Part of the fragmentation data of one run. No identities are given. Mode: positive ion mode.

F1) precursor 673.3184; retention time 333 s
147.0756 19
183.1478 3
227.1021 10
229.1537 7
244.1287 100
245.1314 12
267.1338 27
268.1378 4

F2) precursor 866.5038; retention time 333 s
200.1403 3
215.1377 5
229.1533 5
230.1118 8
244.1283 9
245.1208 6
247.1073 4
342.1831 6
344.1784 10
376.2180 7
440.2571 4
472.2425 3
473.2725 100
474.2751 33
475.2800 5
572.3344 6
583.3197 5
638.3475 6
653.3626 4

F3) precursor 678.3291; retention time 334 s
157.0960 4
167.0802 6
183.1446 3
184.1073 4
185.0911 10
199.0693 19
212.1022 18
229.1532 100
230.1136 8
230.1557 14
242.1153 5
244.1283 20
245.1299 5
270.1095 10
309.1482 4
314.1496 5
325.1797 3
367.1636 3
419.1937 3
440.2512 20
441.2565 4
516.2149 5
534.2179 22
535.2239 5
583.2546 5
619.3092 5
647.3054 10
648.3109 4

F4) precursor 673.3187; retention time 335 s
130.0488 4
147.0758 13
227.1013 8
229.1528 4
244.1286 100
245.1312 14
267.1335 23
268.1368 3

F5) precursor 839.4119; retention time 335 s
183.1502 6
197.1294 6
213.1585 7
215.1388 9
227.1035 6
229.1532 13
244.1290 9
245.1135 24
247.1251 6
256.1294 8
284.1235 100
285.1274 13
300.1513 6
344.1810 6
369.2131 27
370.2145 8
397.2073 67
398.2093 15
455.2612 6
468.2809 7
480.2049 11
496.2736 22
497.2725 7
583.3229 9
593.2913 7
643.3272 57
644.3334 16
645.3354 7

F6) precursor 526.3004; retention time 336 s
148.0608 10
169.1320 10
171.0896 13
181.0952 8
183.1467 10
215.1375 35
227.1539 22
229.1536 100
230.1584 10
244.1295 6
245.1174 10
253.0821 27
254.0885 7
264.1328 8
267.1343 15
268.1405 10
272.1638 6
284.1747 11
292.1259 6
295.1623 6
312.1718 16
338.1089 8
366.2038 6
395.2269 19
413.2184 20
414.2171 8
522.2979 7
526.3001 19

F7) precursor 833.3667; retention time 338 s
136.0745 12
185.0927 11
197.1304 4
215.1402 3
225.1215 7
226.1209 3
229.1532 10
230.1139 4
242.1145 3
244.1270 6
245.1151 5
260.1228 100
261.1274 14
277.1167 3
340.1496 34
341.1531 6
344.1821 3
383.1908 18
384.1928 5
411.1840 41
412.1867 11
423.1859 4
546.2531 4
574.2483 8

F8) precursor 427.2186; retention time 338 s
115.0832 8
120.0797 7
129.1041 6
130.0515 23
131.0534 8
136.0743 6
147.0772 86
156.1001 26
162.0924 6
165.1046 9
169.1340 9
183.1482 23
197.0941 7
197.1259 13
198.0773 9
209.1318 8
211.1421 7
226.1196 7
227.1003 31
229.1569 6
244.1296 100
245.1329 9
277.1525 6
281.1170 8
281.1545 10
286.1807 8
333.1532 6
425.2265 6

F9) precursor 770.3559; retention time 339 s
183.1484 6
203.1035 6
211.1438 4
213.0880 7
215.1400 4
217.1228 7
226.1185 4
229.1567 7
230.1144 100
231.1178 13
244.1300 9
245.1163 4
263.1394 3
312.1930 5
329.0994 22
329.1837 5
338.1715 3
414.1896 9
442.1840 23
443.1871 6
541.2531 5

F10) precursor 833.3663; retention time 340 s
136.0763 14
155.0783 7
157.0957 6
183.1483 9
185.0925 11
188.0719 5
197.1244 6
211.1414 7
215.1380 11
225.1231 13
226.1210 6
229.1556 26
230.1153 15
230.1561 7
244.1300 17
245.1144 15
260.1238 100
261.1272 16
326.2065 16
340.1530 37
342.1731 7
344.1806 10
383.1897 29
411.1890 47
412.1908 8
423.1891 8
546.2504 6
574.2480 9

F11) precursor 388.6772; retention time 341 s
129.0664 5
136.0747 51
137.0777 5
141.0659 4
159.0762 4
185.0916 11
187.0705 5
197.1277 92
198.1321 10
203.1021 100
204.1049 9
225.1222 44
226.1253 4
229.1187 5
294.1430 3
312.1546 6
340.1490 48
341.1499 7
366.1658 5
383.1929 4

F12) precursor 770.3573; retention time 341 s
133.0612 3
203.1023 8
213.0862 8
229.1559 5
230.1132 100
231.1163 12
244.1297 5
284.1233 3
311.0848 3
329.0979 33
329.1824 5
330.1013 4
340.1522 4
411.1880 6
414.1877 9
442.1824 28
443.1862 6
541.2524 5

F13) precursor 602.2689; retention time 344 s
116.0694 10
120.0780 7
129.1039 5
136.0771 5
144.1000 8
167.0816 14
181.0984 5
183.1123 8
199.1054 11
209.0936 5
215.0837 6
217.1336 100
218.1337 15
226.1199 6
227.1026 14
229.1168 6
229.1525 13
230.1133 14
243.0790 6
244.1301 10
245.1274 31
247.1215 6
257.0947 6
263.1383 13
340.1327 22
344.1827 11
360.1905 7
468.2516 6

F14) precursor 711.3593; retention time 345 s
120.0799 8
195.1155 9
212.1398 12
226.1182 14
229.1542 24
230.1163 11
234.1064 7
244.1298 30
245.1272 9
259.0940 8
278.1504 9
294.1777 7
296.1634 10
323.1718 16
331.1613 31
391.2368 12
411.1919 7
419.2278 7
428.2142 100
429.2180 24
440.2479 14
526.2683 11
599.3139 11
673.3366 21
674.3384 7
698.3879 16
699.3892 10
709.3216 11

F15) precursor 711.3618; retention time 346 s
120.0785 6
195.1106 6
212.1024 7
212.1391 13
226.1175 13
229.1534 38
230.1120 9
244.1295 21
245.1271 8
268.1648 8
278.1507 9
314.1374 6
323.1694 19
331.1596 27
391.2337 7
395.2260 7
419.2269 8
428.2136 100
429.2153 26
440.2474 15
526.2657 8
575.2799 6
599.3217 14
617.3279 6
673.3375 23
674.3428 7
698.3862 19
709.3162 33

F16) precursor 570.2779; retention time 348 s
116.0673 3
155.0795 5
183.1436 4
197.1290 4
198.0856 11
213.0862 18
215.1318 3
217.1316 5
229.1522 36
230.1124 100
231.1140 15
244.1294 4
274.1521 4
284.1213 4
317.1526 5

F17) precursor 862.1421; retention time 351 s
187.1068 4
229.1544 12
230.1127 9
244.1295 8
245.1132 100
246.1180 11
290.1349 35
340.1563 10
342.1822 7
344.1840 11
355.1566 4
373.1686 4
383.1903 4
409.2475 4
411.1907 14
440.2426 5
453.2459 13
455.2649 7
472.2909 4
574.2616 6
575.2421 4
583.3255 21
584.3274 9
638.3517 9
725.3889 20
726.3860 8
827.4299 6
828.4371 7

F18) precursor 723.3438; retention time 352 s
146.0800 5
167.0796 3
184.1057 3
212.1025 26
213.1072 4
229.1540 100
230.1109 4
230.1581 11
244.1284 6
261.1087 4
289.1032 16
343.1990 7
360.1391 15
423.2251 3
440.2497 32
441.2517 9
516.2103 4
526.2141 5
534.2197 20
535.2264 5
544.2305 3
647.3008 6
673.2885 4
723.3345 15

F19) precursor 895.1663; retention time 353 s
199.1074 9
226.1182 7
227.1030 20
229.1187 9
229.1546 24
230.1139 12
244.1298 25
245.1106 40
245.1482 10
273.1391 6
326.1711 7
329.1810 9
340.1604 11
344.1815 100
345.1834 20
360.1920 6
440.2521 11
453.2436 27
455.2617 12
580.2684 13
583.3226 33
584.3270 21
612.3025 7
638.3502 14
639.3611 7
725.3871 19
726.3856 5
827.4409 6

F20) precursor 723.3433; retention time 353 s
146.0800 5
184.1069 4
212.1012 23
229.1528 100
230.1129 3
230.1570 10
244.1272 4
261.1047 5
289.1024 17
309.1472 4
332.1561 4
343.1973 6
360.1380 19
440.2494 28
441.2493 7
516.2059 5
534.2173 19
535.2191 7
605.2527 3
647.3044 7
673.2805 4

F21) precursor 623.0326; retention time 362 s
287.9478 4
289.9435 5
331.9511 10
333.9492 4
351.9594 7
353.9535 4
393.9691 19
413.9760 10
415.9711 12
455.9855 17
457.9820 5
475.9900 17
477.9878 36
478.9865 3
540.0040 94
541.0055 12
558.0142 28
559.0209 4
623.0309 100

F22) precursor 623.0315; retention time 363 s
125.9903 3
229.1544 4
269.9379 5
287.9453 4
289.9420 6
290.9287 5
292.9228 4
331.9542 11
333.9497 3
351.9614 8
352.9471 3
353.9569 4
373.9667 5
393.9712 22
395.9661 4
413.9761 15
415.9725 13
455.9880 20
457.9858 6
475.9930 23
477.9899 37
478.9884 4
540.0063 100
541.0080 12
558.0171 31
559.0182 3
623.0306 85

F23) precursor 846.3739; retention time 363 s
215.1368 31
216.0952 31
217.0820 27
227.0992 18
229.1525 52
230.1135 25
234.1068 80
244.1276 41
245.1128 100
324.1534 28
344.1810 29
347.1878 19
437.2376 22
524.2756 20
551.2811 21
576.1720 23
594.1821 27
595.2708 46
638.3524 18
653.3109 24
670.3412 92
671.3372 37
693.2467 69
694.2612 18
708.3493 23
757.3733 42
758.3783 21
806.3408 18

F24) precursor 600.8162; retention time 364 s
136.0736 7
155.0807 12
183.1495 13
185.1680 6
211.1434 14
217.1327 17
229.1544 79
230.1152 7
230.1580 9
245.1342 18
247.1183 15
261.1197 6
263.1375 5
273.1374 5
275.1151 13
286.1762 19
294.1443 10
312.1555 19
326.2092 9
360.1932 8
365.2161 7
383.2297 100
384.2317 26
399.2062 9
411.2228 25
412.2268 8
530.2946 9
562.2664 6

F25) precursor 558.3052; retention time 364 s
120.0812 8
151.0500 18
167.0809 8
183.1499 10
184.0577 11
195.1111 8
211.1482 21
215.1367 61
217.0565 8
217.1210 8
219.1116 58
220.1136 10
229.1543 49
230.1174 10
231.0970 11
235.0750 9
236.1384 100
237.1344 26
244.1269 22
245.1129 13
247.1293 10
252.0969 12
264.1333 15
280.0930 8
283.1437 9
295.1624 8
409.2474 15
440.2456 8

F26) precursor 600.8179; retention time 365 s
136.0746 17
155.0808 14
183.1486 15
211.1425 19
217.1310 22
229.1538 85
230.1117 6
230.1578 9
244.1293 9
245.1349 33
247.1179 14
261.1218 5
263.1402 7
266.1482 8
273.1361 10
275.1113 11
284.1608 5
286.1754 22
294.1461 10
312.1551 18
326.2076 13
360.1875 13
383.2264 100
384.2299 25
399.2025 10
408.1873 7
411.2244 28
412.2243 8

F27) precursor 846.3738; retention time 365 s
215.1360 12
216.0991 16
217.0815 20
229.1516 14
230.1131 17
234.1066 37
244.1299 24
245.1127 100
246.1166 11
326.1682 13
340.1597 18
344.1823 18
437.2386 12
455.2559 13
568.2764 14
583.3252 25
595.2758 26
653.3254 12
670.3408 78
671.3475 26
681.3618 20
693.2485 25
694.2574 11
708.3613 16
757.3693 14
766.4016 12
837.3897 11
843.4234 11

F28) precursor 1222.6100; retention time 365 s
227.1033 10
229.1507 12
230.1096 15
244.1350 12
245.1109 15
260.1263 6
324.1602 8
326.2085 19
344.1805 13
360.1945 5
376.1833 14
383.2276 26
384.2298 9
411.2234 6
428.2163 6
440.2503 22
441.2448 8
455.1902 6
455.2659 8
574.2865 13
583.3172 16
584.3346 9
627.3476 17
628.3566 10
670.3319 8
827.4382 5
927.4908 8
1222.6130 100

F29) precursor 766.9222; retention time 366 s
169.1316 11
199.1059 9
227.1008 23
229.1152 7
229.1543 11
230.1126 6
244.1283 22
245.1234 7
296.1967 9
310.1412 13
342.1836 8
344.1805 100
345.1854 13
360.1909 12
381.2125 23
409.2068 58
410.2098 15
440.2497 9
455.2636 15
472.2933 6
480.2816 16
508.2766 69
509.2790 24
583.3229 55
584.3267 19
585.3236 6
607.3450 28
608.3422 9

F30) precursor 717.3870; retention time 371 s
169.1331 14
197.1272 6
229.1535 12
243.1335 8
245.0769 22
245.1136 100
246.1165 13
268.2011 6
310.1391 11
324.1179 5
342.1284 5
342.1814 8
356.1077 5
381.2139 20
382.2175 5
409.2080 46
410.2110 10
455.2661 14
457.1557 24
458.1610 5
480.2787 10
508.2748 39
509.2780 12
555.3272 5
583.3231 43
584.3248 14
586.1992 9
607.3424 13

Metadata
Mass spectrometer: maXis
This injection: run type: medium control; extract: methanol-water (4:1); medium: BHI broth, anaerobic; time: day 10
Dataset: C.acnes and S.aureus BHI coculture
Repository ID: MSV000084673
